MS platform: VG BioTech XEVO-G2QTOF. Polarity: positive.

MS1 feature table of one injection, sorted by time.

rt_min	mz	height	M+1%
2.09	538.129	7.4e2	27
2.09	538.119	5.2e2	-
2.09	169.976	3.4e2	-
2.11	202.954	4.4e2	-
2.12	271.072	5.4e2	-
2.13	181.064	5.5e2	-
2.13	88.111	7.3e2	-
2.13	271.077	4.6e2	-
2.13	606.244	3.5e2	-
2.14	605.215	3.7e2	-
2.15	411.073	3.2e2	-
2.15	181.067	4.8e2	-
2.15	355.091	3.6e2	-
2.15	169.976	3.3e2	-
2.16	411.069	4.9e2	-
2.16	202.951	4.5e2	-
2.17	606.237	3.4e2	-
2.17	128.952	4.4e2	-
2.18	355.101	5.9e2	-
2.18	605.234	6.5e2	-
2.18	164.043	3.9e2	-
2.18	182.982	3.0e2	-
2.19	355.106	3.8e2	-
2.20	250.127	3.5e2	-
2.20	253.143	8.0e2	11
2.22	125.064	4.4e2	-
2.22	250.134	5.0e2	-
2.22	202.950	4.4e2	-
2.22	186.956	3.2e2	-
2.23	250.128	4.4e2	-
2.23	128.950	4.7e2	-
2.23	253.143	5.8e2	-
2.24	138.054	4.6e2	-
2.24	186.952	3.5e2	-
2.24	169.977	3.2e2	-
2.25	141.957	4.0e2	-
2.25	111.019	3.4e2	-
2.25	202.946	3.7e2	-
2.25	202.953	5.5e2	-
2.25	125.063	3.4e2	-
2.26	141.960	3.7e2	-
2.26	209.092	4.0e2	-
2.26	192.066	5.2e2	-
2.27	202.949	3.6e2	-
2.27	186.958	3.4e2	-
2.27	128.950	5.5e2	-
2.27	192.064	4.5e2	-
2.28	111.022	3.7e2	-
2.28	121.065	3.1e2	-
2.28	186.951	3.4e2	-
2.29	103.054	4.0e2	14
2.29	209.093	2.9e2	-
2.30	135.067	3.1e2	-
2.30	171.992	3.3e2	-
2.30	110.020	3.6e2	-
2.30	237.087	3.6e2	-
2.30	141.959	3.4e2	-
2.31	128.952	5.1e2	-
2.31	182.988	2.9e2	-
2.31	186.956	4.6e2	-
2.32	202.952	5.5e2	-
2.32	130.050	3.7e2	-
2.33	128.950	5.7e2	-
2.34	111.019	3.2e2	-
2.35	605.247	3.8e2	-
2.35	111.020	3.7e2	-
2.35	113.964	3.4e2	-
2.35	182.985	3.4e2	-
2.36	278.615	5.5e2	-
2.36	169.979	4.6e2	-
2.36	279.109	3.3e2	-
2.38	128.946	3.2e2	-
2.38	186.957	4.2e2	-
2.38	169.975	4.5e2	-
2.39	166.081	3.1e2	-
2.40	184.097	3.7e2	-
2.40	234.106	4.8e2	-
2.40	221.118	7.9e2	-
2.40	202.952	4.4e2	-
2.41	182.983	3.9e2	-
2.41	202.108	8.0e2	19
2.41	250.126	5.5e2	-
2.42	184.094	3.6e2	-
2.43	235.116	4.0e2	-
2.43	182.985	3.4e2	-
2.44	278.606	2.9e2	-
2.44	203.138	6.2e2	20
2.45	182.981	2.9e2	-
2.47	249.125	4.6e2	-
2.47	605.220	4.6e2	-
2.47	171.988	3.4e2	-
2.47	141.957	4.7e2	-
2.48	111.019	3.9e2	-
2.49	202.954	3.7e2	-
2.51	186.952	3.6e2	-
2.52	169.975	4.0e2	-
2.53	202.951	4.1e2	-
2.54	235.140	7.7e2	-
2.55	128.947	3.2e2	-
2.55	169.972	2.9e2	-
2.55	202.953	3.8e2	-
2.55	111.019	4.3e2	-
2.55	342.210	3.0e2	13
2.56	139.037	3.5e2	-
2.57	335.111	3.2e2	-
2.57	342.214	4.5e2	-
2.58	177.053	5.5e2	-
2.58	186.956	4.0e2	-
2.58	169.979	4.2e2	-
2.58	342.218	3.6e2	-
2.58	177.059	3.1e2	-
2.58	141.956	4.6e2	-
2.59	251.132	5.0e2	-
2.59	186.959	3.4e2	-
2.59	128.950	4.8e2	-
2.59	169.976	4.8e2	-
2.60	186.957	4.2e2	-
2.61	182.984	3.1e2	-
2.61	251.136	7.5e2	-
2.64	202.951	3.3e2	-
2.64	137.060	3.2e2	-
2.65	517.131	6.6e2	-
2.65	515.105	3.7e2	-
2.65	251.140	5.2e2	-
2.66	141.959	3.8e2	-
2.66	499.121	4.9e2	-
2.66	707.178	6.7e2	-
2.67	518.135	3.7e2	-
2.67	803.128	4.6e2	-
2.67	356.106	4.1e2	-
2.67	516.116	3.6e2	-
2.67	267.158	3.0e2	-
2.67	705.162	7.8e2	-
2.67	803.140	5.8e2	71
2.67	341.065	5.0e2	-
2.67	705.170	6.9e2	-
2.67	723.176	3.3e2	-
2.68	711.204	4.3e2	-
2.68	298.099	3.8e2	-
2.68	747.146	2.9e2	-
2.68	448.192	3.4e2	-
2.68	708.187	3.1e2	-
2.68	235.143	4.3e2	-
2.68	141.956	3.1e2	-
2.69	182.986	3.0e2	-
2.69	235.142	6.9e2	15
2.69	248.131	3.8e2	-
2.71	147.044	3.6e2	-
2.71	165.054	3.5e2	-
2.71	186.956	4.4e2	-
2.71	705.165	3.2e2	-
2.72	287.118	3.8e2	-
2.72	169.050	3.3e2	-
2.72	449.198	2.9e2	-
2.72	355.097	4.0e2	-
2.72	235.147	3.4e2	-
2.72	202.952	3.5e2	-
2.72	171.992	3.0e2	-
2.73	517.123	2.9e2	-
2.73	169.048	3.2e2	-
2.74	182.983	3.4e2	-
2.74	710.192	3.6e2	-
2.75	692.179	4.0e2	-
2.75	251.138	3.9e2	-
2.75	808.117	3.0e2	-
2.75	661.171	5.5e2	-
2.75	307.166	5.2e2	-
2.75	169.979	3.7e2	-
2.75	747.155	3.4e2	-
2.75	658.162	2.9e2	-
2.75	691.190	4.4e2	-
2.76	355.104	3.3e2	-
2.76	707.197	4.0e2	-
2.76	808.125	3.4e2	-
2.76	182.987	3.0e2	-
2.76	402.574	3.0e2	-
2.76	710.204	7.2e2	-
2.76	707.173	3.1e2	-
2.76	169.971	3.1e2	-
2.77	202.952	3.0e2	-
2.77	111.020	5.5e2	-
2.77	658.151	4.0e2	56
2.77	691.172	3.2e2	-
2.77	251.139	4.0e2	-
2.78	517.138	5.8e2	25
2.78	674.150	4.6e2	-
2.78	913.282	3.9e2	-
2.78	658.169	3.0e2	-
2.79	265.151	3.6e2	-
2.79	517.132	3.2e2	-
2.79	146.060	6.8e2	-
2.79	661.177	4.4e2	-
2.80	709.208	8.0e2	23
2.80	159.093	3.8e2	-
2.80	141.958	3.6e2	-
2.80	159.091	4.5e2	-
2.81	192.065	3.6e2	-
2.82	710.208	4.5e2	-
2.82	111.020	4.2e2	-
2.82	169.977	3.4e2	-
2.83	913.291	3.0e2	-
2.83	110.020	4.7e2	-
2.83	661.170	3.1e2	-
2.83	660.185	7.1e2	-
2.83	707.196	4.3e2	-
2.83	202.952	3.1e2	-
2.83	674.151	3.4e2	-
2.84	692.184	5.1e2	33
2.84	189.070	4.4e2	-
2.84	515.108	3.6e2	-
2.84	202.950	3.2e2	-
2.84	190.084	4.7e2	-
2.84	179.034	4.1e2	-
2.85	660.185	6.2e2	-
2.85	190.088	4.6e2	-
2.85	747.158	3.3e2	-
2.85	705.149	3.1e2	-
2.85	658.171	2.9e2	-
2.85	674.161	3.0e2	-
2.85	692.174	5.6e2	-
2.85	355.100	4.8e2	-
2.85	295.057	3.1e2	-
2.86	711.207	6.0e2	-
2.86	447.117	3.5e2	-
2.86	661.184	3.0e2	26
2.86	163.037	7.1e2	-
2.86	190.087	3.6e2	-
2.86	660.167	7.7e2	-
2.86	517.142	5.3e2	-
2.86	295.061	3.1e2	-
2.87	516.117	3.5e2	-
2.87	726.223	2.9e2	-
2.87	141.958	3.1e2	-
2.88	723.174	3.1e2	-
2.88	517.130	5.1e2	19
2.88	660.184	4.2e2	-
2.88	171.993	3.0e2	-
2.88	661.172	3.0e2	-
2.88	705.168	5.8e2	-
2.88	355.107	4.0e2	-
2.88	202.950	3.0e2	-
2.89	177.055	6.5e2	-
2.89	295.060	5.3e2	-
2.89	447.121	4.6e2	-
2.89	747.147	3.2e2	-
2.89	295.056	4.6e2	-
2.89	487.122	4.6e2	-
2.89	658.156	4.5e2	-
2.90	169.976	4.4e2	-
2.90	708.175	3.7e2	-
2.90	693.198	3.1e2	-
2.91	660.171	5.1e2	-
2.91	177.053	3.8e2	-
2.91	186.958	2.9e2	-
2.91	707.167	4.6e2	-
2.91	705.153	3.1e2	-
2.91	705.178	3.1e2	-
2.91	517.140	3.0e2	-
2.92	710.186	4.9e2	-
2.92	465.105	6.6e2	-
2.93	515.127	4.1e2	-
2.93	628.138	3.8e2	-
2.93	774.224	3.2e2	-
2.94	355.109	3.2e2	-
2.94	691.180	5.9e2	-
2.94	186.957	3.8e2	-
2.94	112.019	3.1e2	-
2.95	353.089	3.5e2	-
2.95	182.984	3.4e2	-
2.95	141.958	3.3e2	-
2.95	629.162	3.2e2	-
2.95	707.170	3.3e2	-
2.96	465.103	6.7e2	-
2.96	707.181	4.1e2	-
2.96	110.020	5.2e2	-
2.96	128.949	4.4e2	-
2.97	265.156	3.9e2	-
2.97	353.089	5.3e2	-
2.97	181.049	3.5e2	-
2.97	179.034	3.1e2	-
2.98	171.995	3.4e2	-
2.98	628.164	3.2e2	-
2.99	130.966	6.2e2	-
2.99	128.949	5.0e2	-
3.00	353.085	4.4e2	-
3.00	595.171	3.8e2	-
3.00	613.183	4.9e2	-
3.01	169.976	5.0e2	-
3.01	595.156	3.2e2	-
3.01	709.215	2.9e2	-
3.01	355.100	6.1e2	-
3.01	347.125	3.5e2	-
3.02	182.984	4.2e2	-
3.02	130.159	4.5e2	-
3.02	153.127	3.1e2	-
3.03	261.134	2.9e2	-
3.03	111.020	4.5e2	-
3.03	186.958	4.0e2	-
3.04	238.052	3.6e2	-
3.04	454.025	3.4e2	-
3.04	261.125	5.0e2	-
3.05	374.074	4.1e2	-
3.05	395.058	3.6e2	-
3.05	762.109	7.3e2	-
3.05	551.129	6.3e2	90
3.05	728.175	4.4e2	-
3.05	498.008	3.4e2	-
3.06	558.612	6.5e2	-
3.06	728.674	4.5e2	-
3.06	1118.217	5.1e2	35
3.06	145.065	5.0e2	-
3.06	395.061	5.3e2	-
3.06	764.120	4.1e2	-
3.07	1116.184	6.9e2	-
3.07	358.111	4.2e2	-
3.07	1118.194	3.2e2	-
3.07	708.177	3.4e2	-
3.07	543.133	5.1e2	60
3.07	1118.236	3.9e2	-
3.07	735.168	3.4e2	-
3.07	135.044	5.6e2	-
3.07	913.188	5.6e2	-
3.07	354.099	3.6e2	-
3.08	735.151	5.9e2	-
3.08	709.194	4.4e2	38
3.08	543.646	3.2e2	-
3.08	601.082	7.5e2	-
3.08	338.093	4.4e2	-
3.08	1114.191	3.8e2	-
3.08	747.146	3.2e2	-
3.08	729.161	3.0e2	-
3.08	499.124	4.8e2	-
3.08	762.111	4.4e2	-
3.08	182.049	3.3e2	-
3.08	323.054	4.1e2	-
3.08	731.180	2.9e2	45
3.08	377.084	4.2e2	-
3.08	1267.795	3.2e2	-
3.08	166.051	2.9e2	-
3.09	551.620	4.5e2	-
3.09	728.169	7.9e2	72
3.09	737.155	6.5e2	-
3.09	914.205	4.1e2	-
3.10	111.043	3.1e2	-
3.10	763.134	6.1e2	-
3.10	913.185	5.6e2	-
3.10	270.007	5.0e2	-
3.10	561.614	3.8e2	-
3.10	707.193	6.5e2	-
3.10	395.061	6.0e2	-
3.10	731.176	3.3e2	-
3.10	335.076	3.0e2	-
3.10	129.053	2.9e2	-
3.11	1117.213	8.0e2	-
3.11	913.723	4.4e2	-
3.11	762.122	4.2e2	-
3.11	764.107	2.9e2	43
3.11	401.156	5.0e2	-
3.11	561.110	6.5e2	-
3.11	913.706	3.7e2	-
3.11	1116.212	6.2e2	-
3.11	543.138	4.4e2	43
3.11	1115.219	3.5e2	-
3.11	763.122	5.8e2	53
3.12	558.106	5.0e2	-
3.12	551.629	3.6e2	-
3.12	171.104	3.6e2	-
3.12	763.101	4.2e2	-
3.12	374.074	3.7e2	-
3.12	395.057	4.7e2	-
3.12	365.063	3.6e2	-
3.12	762.114	5.0e2	-
3.12	543.632	3.3e2	-
3.13	454.017	3.3e2	-
3.13	182.985	3.1e2	-
3.13	551.623	5.3e2	-
3.15	344.133	6.6e2	25
3.15	472.242	7.2e2	-
3.16	217.155	7.4e2	-
3.16	400.154	3.9e2	-
3.16	181.045	3.5e2	-
3.16	319.112	3.6e2	-
3.16	169.979	3.1e2	-
3.17	454.015	4.3e2	-
3.17	217.151	3.6e2	-
3.17	202.950	3.4e2	-
3.17	559.110	3.4e2	-
3.18	182.985	4.6e2	-
3.18	219.101	7.3e2	-
3.19	472.237	4.7e2	-
3.20	165.048	5.0e2	-
3.20	709.190	3.7e2	-
3.20	219.109	3.6e2	-
3.20	186.957	2.9e2	-
3.21	472.248	7.1e2	-
3.21	356.100	5.1e2	-
3.22	474.182	3.8e2	-
3.23	353.080	3.2e2	-
3.23	393.061	5.6e2	-
3.23	473.250	3.3e2	-
